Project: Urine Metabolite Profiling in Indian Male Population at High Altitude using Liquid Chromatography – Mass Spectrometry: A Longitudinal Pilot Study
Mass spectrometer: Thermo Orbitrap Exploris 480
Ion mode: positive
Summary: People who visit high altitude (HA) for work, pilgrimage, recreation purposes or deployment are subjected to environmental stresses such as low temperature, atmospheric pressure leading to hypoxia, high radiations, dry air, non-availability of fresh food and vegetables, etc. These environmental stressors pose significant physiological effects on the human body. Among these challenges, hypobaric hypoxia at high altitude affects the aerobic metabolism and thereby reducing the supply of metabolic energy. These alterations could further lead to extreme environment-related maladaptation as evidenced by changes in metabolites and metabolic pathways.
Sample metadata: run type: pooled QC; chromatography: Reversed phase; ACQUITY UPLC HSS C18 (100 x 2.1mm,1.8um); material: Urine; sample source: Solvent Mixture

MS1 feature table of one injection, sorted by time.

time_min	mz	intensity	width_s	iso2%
6.59	242.1391	6.7e6	6	-
6.59	260.0955	5.1e6	7	-
6.59	175.1484	4.9e6	5	-
6.59	362.2080	4.8e6	4	-
6.59	147.0766	4.8e6	5	-
6.59	352.2124	4.1e6	13	-
6.59	281.1476	3.6e6	8	-
6.59	416.1560	3.3e6	8	-
6.59	289.1109	3.2e6	5	-
6.59	382.2079	3.0e6	8	-
6.59	232.1006	2.0e6	5	-
6.60	347.1706	1.0e7	8	-
6.60	191.1433	9.0e6	4	-
6.60	311.1495	8.3e6	4	-
6.60	281.1388	7.9e6	4	-
6.60	263.1282	7.4e6	5	-
6.60	264.1270	5.8e6	7	-
6.60	209.1539	5.1e6	6	-
6.60	153.1276	4.4e6	6	-
6.60	438.1979	3.6e6	6	-
6.60	316.1759	3.3e6	6	-
6.60	133.1014	3.1e6	20	-
6.60	445.2076	3.1e6	7	-
6.60	261.1126	2.8e6	12	-
6.60	389.2178	2.5e6	4	-
6.60	400.2338	2.3e6	4	-
6.60	402.2859	2.2e6	4	-
6.62	245.1387	1.4e7	4	-
6.62	191.1070	1.4e7	5	-
6.62	209.1176	1.2e7	7	-
6.62	402.1767	1.0e7	4	-
6.62	505.2951	9.1e6	4	-
6.62	487.1642	8.8e6	5	-
6.62	227.1281	7.9e6	6	-
6.62	365.1204	6.9e6	4	-
6.62	292.1183	5.8e6	3	-
6.62	163.1120	4.8e6	6	-
6.62	181.0862	4.8e6	6	-
6.62	290.1790	4.3e6	7	-
6.62	181.1226	4.3e6	5	-
6.62	229.1438	3.9e6	22	-
6.62	173.0963	2.9e6	14	-
6.62	359.2264	2.9e6	9	-
6.62	198.1128	2.4e6	5	-
6.62	307.1910	2.3e6	4	-
6.62	295.1545	2.2e6	23	-
6.62	315.1807	2.0e6	17	-
6.64	249.1125	9.8e6	4	-
6.64	207.1019	9.2e6	11	-
6.64	237.1159	8.9e6	4	-
6.64	283.1545	6.2e6	4	-
6.64	498.1979	6.0e6	4	-
6.64	346.1866	5.9e6	8	-
6.64	431.2032	5.2e6	4	-
6.64	164.0378	5.2e6	5	-
6.64	332.2072	4.7e6	4	-
6.64	350.1638	4.4e6	6	-
6.64	548.2715	3.9e6	5	-
6.64	233.1210	2.9e6	7	-
6.64	145.1014	2.8e6	7	-
6.64	475.2010	2.3e6	22	-
6.64	298.1111	2.2e6	6	-
6.64	241.1438	2.1e6	14	-
6.64	218.1390	2.1e6	4	-
6.65	427.1971	1.9e7	8	-
6.65	265.1439	1.9e7	5	-
6.65	443.1557	1.6e7	4	-
6.65	211.1332	1.5e7	11	-
6.65	354.1765	1.2e7	4	-
6.65	468.2447	1.2e7	8	-
6.65	362.1639	1.2e7	4	-
6.65	255.1595	9.8e6	17	-
6.65	423.1658	9.7e6	7	-
6.65	319.1293	9.2e6	5	-
6.65	492.1720	8.2e6	4	-
6.65	425.1451	8.1e6	4	-
6.65	217.1590	7.8e6	5	-
6.65	339.1920	7.2e6	4	-
6.65	448.2549	6.7e6	14	-
6.65	269.1500	6.6e6	5	-
6.65	466.2291	6.4e6	5	-
6.65	393.2392	6.1e6	5	-
6.65	376.1874	6.0e6	4	-
6.65	398.2003	5.8e6	5	-
6.65	396.1871	5.4e6	6	-
6.65	219.1747	5.3e6	8	-
6.65	257.1751	4.8e6	8	-
6.65	250.1112	4.6e6	3	-
6.65	251.1317	3.5e6	9	-
6.65	275.1857	3.4e6	5	-
6.65	155.1069	3.4e6	6	-
6.65	171.1382	3.0e6	12	-
6.65	165.0548	3.0e6	4	-
6.65	341.2076	2.4e6	4	-
6.65	312.1810	2.2e6	12	-
6.65	493.2399	2.1e6	10	-
6.67	508.2186	1.9e7	4	-
6.67	476.1771	1.7e7	4	-
6.67	358.2231	1.6e7	9	-
6.67	586.2867	7.9e6	4	-
6.67	551.2245	5.4e6	3	-
6.67	283.1180	5.0e6	4	-
6.67	265.1078	3.0e6	5	-
6.67	330.1915	2.8e6	10	-
6.67	416.1926	2.4e6	6	-
6.67	282.1341	2.3e6	7	-
6.69	487.1930	1.9e7	4	-
6.69	172.0759	1.5e7	4	-
6.69	538.2292	9.1e6	4	-
6.69	130.0653	8.5e6	4	-
6.69	293.1387	8.0e6	6	-
6.69	356.1896	7.9e6	5	-
6.69	115.0543	6.8e6	4	-
6.69	294.1340	6.4e6	4	-
6.69	414.2494	6.3e6	4	-
6.69	512.2134	5.7e6	4	-
6.69	171.0575	5.3e6	4	-
6.69	418.2807	4.7e6	11	-
6.69	258.1339	3.8e6	5	-
6.69	441.1400	2.6e6	4	-
6.69	183.1382	2.5e6	11	-
6.69	334.1688	2.5e6	7	-
6.69	318.1738	2.0e6	9	-
6.70	530.2063	1.6e7	4	-
6.70	206.0815	1.4e7	5	-
6.70	306.1739	1.2e7	4	-
6.70	301.1188	7.6e6	4	-
6.70	667.2501	6.7e6	3	-
6.70	189.0913	4.5e6	10	-
6.70	547.2142	4.4e6	4	-
6.70	451.2184	4.2e6	8	-
6.70	197.0811	4.1e6	5	-
6.70	374.1639	3.7e6	5	-
6.70	289.1650	3.6e6	6	-
6.70	412.2339	3.1e6	5	-
6.70	306.1374	3.1e6	6	-
6.72	317.1136	1.9e7	4	-
6.72	568.2397	1.8e7	3	-
6.72	356.2437	1.6e7	5	-
6.72	247.1332	1.1e7	5	-
6.72	290.1790	9.1e6	3	-
6.72	364.1972	9.1e6	6	-
6.72	334.2051	7.1e6	7	-
6.72	789.3812	7.0e6	3	-
6.72	441.1766	6.5e6	4	-
6.72	505.2948	5.5e6	5	-
6.72	135.1170	4.8e6	6	-
6.72	149.0600	3.8e6	5	-
6.72	299.1858	2.4e6	26	-
6.72	469.2480	2.3e6	11	-
6.72	105.0700	2.1e6	30	-
6.73	195.1382	1.4e7	5	-
6.73	429.1741	1.4e7	5	-
6.73	149.1327	1.3e7	9	-
6.73	225.1125	1.2e7	5	-
6.73	292.1946	1.2e7	6	-
6.73	418.1717	9.8e6	5	-
6.73	213.1489	8.2e6	5	-
6.73	243.1230	7.3e6	6	-
6.73	165.0912	6.6e6	6	-
6.73	447.0931	6.6e6	4	-
6.73	362.2543	6.4e6	6	-
6.73	435.2531	5.1e6	5	-
6.73	408.1871	4.8e6	7	-
6.73	167.1433	4.4e6	6	-
6.73	351.2172	4.4e6	4	-
6.73	546.2552	4.3e6	4	-
6.73	211.1695	3.7e6	11	-
6.73	392.1923	3.3e6	5	-
6.73	378.2129	2.6e6	14	-
6.73	449.2560	2.4e6	7	-
6.75	486.2341	2.0e7	6	-
6.75	387.1658	9.7e6	6	-
6.75	467.2242	8.5e6	4	-
6.75	515.1879	7.1e6	9	-
6.75	304.1546	6.3e6	3	-
6.75	177.1276	5.6e6	6	-
6.75	452.2497	5.5e6	6	-
6.75	324.1809	5.1e6	5	-
6.75	443.1921	4.5e6	12	-
6.75	550.3231	4.2e6	6	-
6.75	296.1861	4.0e6	12	-
6.75	417.2128	4.0e6	4	-
6.75	437.1450	3.6e6	9	-
6.75	346.2593	3.5e6	6	-
6.75	199.1331	3.4e6	6	-
6.75	229.1226	2.4e6	14	-
6.75	348.1739	2.2e6	14	-
6.77	370.2231	1.1e7	9	-
6.77	449.2322	1.1e7	6	-
6.77	316.2123	5.4e6	12	-
6.77	279.1229	3.3e6	6	-
6.77	409.1536	2.4e6	5	-
6.78	444.2236	1.5e7	5	-
6.78	474.1977	1.0e7	7	-
6.78	142.1228	9.9e6	5	-
6.78	360.2386	8.6e6	7	-
6.78	226.3718	7.9e6	9	-
6.78	226.1441	7.7e6	4	-
6.78	225.1601	6.4e6	4	-
6.78	145.0609	5.3e6	5	-
6.78	398.2545	4.6e6	6	-
6.78	309.1214	4.5e6	5	-
6.78	229.1550	4.4e6	4	-
6.78	487.2289	4.1e6	6	-
6.78	314.1789	2.5e6	8	-
6.80	308.1533	7.6e6	4	-
6.80	318.2280	5.2e6	7	-
6.80	362.1749	4.2e6	7	-
6.80	161.0598	4.1e6	4	-
6.80	476.2131	3.7e6	8	-
6.80	336.1450	3.2e6	9	-
6.80	358.2053	3.0e6	7	-
6.80	230.0927	2.3e6	4	-
6.80	317.1422	2.1e6	10	-
6.82	362.2002	7.6e6	6	-
6.82	603.3130	7.5e6	5	-
6.82	492.2447	4.3e6	6	-
6.82	314.1967	4.1e6	11	-
6.82	264.1632	3.6e6	6	-
6.82	349.2379	2.2e6	17	-
6.83	432.3480	8.1e6	4	-
6.83	346.2051	8.0e6	5	-
6.83	226.3702	7.6e6	9	-
6.83	205.1226	3.6e6	16	-
6.83	384.1482	3.2e6	5	-
6.83	375.2020	3.0e6	10	-
6.83	319.1657	2.2e6	9	-
6.85	265.1438	1.9e7	4	-
6.85	181.0862	1.7e7	4	-
6.85	151.0755	1.5e7	3	-
6.85	330.1738	1.4e7	3	-
6.85	247.1332	1.2e7	5	-
6.85	463.1582	9.9e6	4	-
6.85	460.2187	8.6e6	6	-
6.85	163.0756	6.5e6	5	-
6.85	554.2351	6.0e6	4	-
6.85	269.1752	4.1e6	7	-
6.86	452.1924	1.6e7	4	-
6.86	228.1961	1.5e7	4	-
6.86	209.1175	1.3e7	5	-
6.86	450.1767	1.3e7	6	-
6.86	176.0708	7.0e6	6	-
6.86	346.2231	5.1e6	6	-
6.86	149.0963	4.9e6	14	-
6.86	526.2323	4.7e6	6	-
6.86	262.1653	4.4e6	5	-
6.86	466.2081	4.3e6	6	-
6.86	342.1915	4.1e6	7	-
6.86	340.1762	3.1e6	8	-
6.86	402.2128	3.1e6	6	-
6.86	197.1175	2.9e6	13	-
6.86	130.0652	2.7e6	5	-
6.86	358.1690	2.5e6	10	-
6.86	422.1851	2.3e6	6	-
6.88	191.1069	9.2e6	6	-
6.88	488.2498	6.4e6	6	-
6.88	478.2291	6.1e6	6	-
6.88	532.2220	6.1e6	4	-
6.88	167.1069	5.9e6	13	-
6.88	133.0650	5.1e6	4	-
6.88	595.2506	4.5e6	6	-
6.88	273.2064	4.1e6	6	-
6.88	257.1752	3.9e6	11	-
6.88	475.2655	3.7e6	6	-
6.88	313.1649	3.4e6	5	-
6.88	356.2075	2.8e6	5	-
6.88	402.1768	2.6e6	4	-
6.88	385.1503	2.4e6	7	-
6.88	143.1069	2.4e6	7	-
6.88	407.1642	2.0e6	8	-
6.90	195.1019	1.4e7	5	-
6.90	195.1382	1.3e7	6	-
6.90	464.2498	1.2e7	6	-
6.90	299.1282	9.5e6	4	-
6.90	535.1931	8.4e6	4	-
6.90	253.1803	7.9e6	5	-
6.90	475.1607	7.1e6	4	-
6.90	413.2177	5.5e6	11	-
6.90	469.2053	5.4e6	3	-
6.90	502.2291	5.4e6	4	-
6.90	466.2655	4.7e6	8	-
6.90	431.2284	4.4e6	9	-
6.90	353.2329	3.5e6	14	-
6.90	415.2337	3.3e6	6	-
6.90	433.2440	3.1e6	9	-
6.90	271.1914	2.9e6	11	-
6.90	494.2603	2.8e6	20	-
6.90	261.1239	2.7e6	5	-
6.90	314.1425	2.7e6	4	-
6.90	167.0705	2.7e6	5	-
6.90	288.1269	2.6e6	5	-
6.90	325.1652	2.6e6	4	-
6.90	147.1170	2.5e6	7	-
6.90	351.2171	2.1e6	7	-
6.91	283.1657	1.6e7	5	-
6.91	507.2810	1.6e7	4	-
6.91	380.1922	1.3e7	5	-
6.91	211.1332	1.1e7	7	-
6.91	448.2184	1.0e7	6	-
6.91	462.2342	1.0e7	10	-
6.91	303.1630	5.7e6	7	-
6.91	454.2077	5.2e6	5	-
6.91	481.2442	4.9e6	4	-
6.91	221.1904	4.9e6	11	-
6.91	387.1658	4.8e6	6	-
6.91	386.1640	4.7e6	8	-
6.91	278.1427	3.8e6	5	-
6.91	447.1981	3.7e6	6	-
6.91	506.2033	3.3e6	4	-
6.91	394.2079	3.3e6	13	-
6.91	343.1756	2.8e6	12	-
6.91	551.2611	2.8e6	5	-
6.91	329.1963	2.6e6	7	-
6.91	520.2759	2.5e6	6	-
6.91	344.2072	2.3e6	5	-
6.91	175.1484	2.2e6	12	-
6.91	392.2287	2.1e6	6	-
6.91	354.1918	2.1e6	4	-
6.91	339.1808	2.0e6	8	-
6.93	358.1502	1.9e7	4	-
6.93	356.2438	1.5e7	6	-
6.93	165.0912	1.0e7	4	-
6.93	295.1656	9.7e6	8	-
6.93	489.2703	8.4e6	4	-
6.93	496.2761	8.3e6	6	-
6.93	226.1441	6.8e6	5	-
6.93	324.1809	6.6e6	10	-
6.93	219.1383	5.9e6	32	-
6.93	290.1425	5.3e6	6	-
6.93	312.1810	4.9e6	4	-
6.93	341.1964	4.4e6	8	-
6.93	331.1870	4.1e6	5	-
6.93	446.2029	4.0e6	5	-
6.93	323.1859	3.8e6	5	-
6.93	414.3373	3.8e6	4	-
6.93	359.2071	3.7e6	8	-
6.93	479.2497	3.5e6	6	-
6.93	283.1909	3.2e6	17	-
6.93	370.1326	3.0e6	7	-
6.93	454.2288	2.9e6	5	-
6.93	361.1864	2.4e6	9	-
6.93	449.2135	2.3e6	14	-
6.93	309.2064	2.1e6	19	-
6.95	478.2655	1.4e7	6	-
6.95	433.2075	1.1e7	9	-
6.95	448.2548	9.8e6	5	-
6.95	422.2028	8.9e6	10	-
6.95	267.1231	8.6e6	4	-
6.95	415.1971	8.4e6	10	-
6.95	276.1633	7.8e6	4	-
6.95	378.1765	6.2e6	4	-
6.95	362.2003	5.7e6	8	-
6.95	550.3231	5.1e6	4	-
6.95	203.1433	4.1e6	11	-
6.95	164.0378	4.1e6	10	-
6.95	286.1653	4.1e6	6	-
6.95	289.1650	4.0e6	5	-
6.95	279.1595	3.9e6	10	-
6.95	268.1548	3.8e6	9	-
6.95	346.2594	3.8e6	5	-
6.95	430.2441	3.5e6	5	-
6.95	345.1915	2.3e6	12	-
6.95	449.2388	2.3e6	8	-
6.96	446.2391	1.1e7	5	-
6.96	463.1929	1.0e7	5	-
6.96	493.2398	8.1e6	6	-
6.96	201.1277	5.6e6	5	-
6.96	522.2920	5.5e6	6	-
6.96	295.2020	3.2e6	11	-
6.96	455.1899	2.4e6	9	-
6.98	429.2128	1.2e7	11	-
6.98	249.1125	1.1e7	5	-
6.98	451.1947	7.7e6	4	-
6.98	423.1658	5.2e6	4	-
6.98	343.1393	4.3e6	4	-
6.98	372.2023	2.8e6	4	-
6.99	251.1282	1.6e7	12	-
6.99	602.3000	1.2e7	6	-
6.99	386.2544	1.1e7	7	-
6.99	226.3711	1.0e7	5	-
6.99	619.3958	9.8e6	3	-
6.99	311.2213	3.7e6	22	-
6.99	311.1859	3.4e6	20	-
6.99	395.1707	2.2e6	19	-
7.01	381.1911	7.0e6	4	-
7.01	524.2496	5.3e6	4	-
7.01	333.2065	4.1e6	10	-
7.01	121.1013	3.8e6	11	-
7.01	430.2079	3.7e6	20	-
7.01	229.1261	3.2e6	5	-
7.01	311.1951	3.1e6	4	-
7.01	396.2387	2.9e6	11	-
7.01	540.3022	2.8e6	5	-
7.01	204.0870	2.7e6	10	-
7.01	277.1437	2.2e6	12	-
7.01	505.2650	2.2e6	7	-
7.01	131.0857	2.1e6	9	-
7.03	560.3073	1.9e7	4	-
7.03	241.1802	1.4e7	6	-
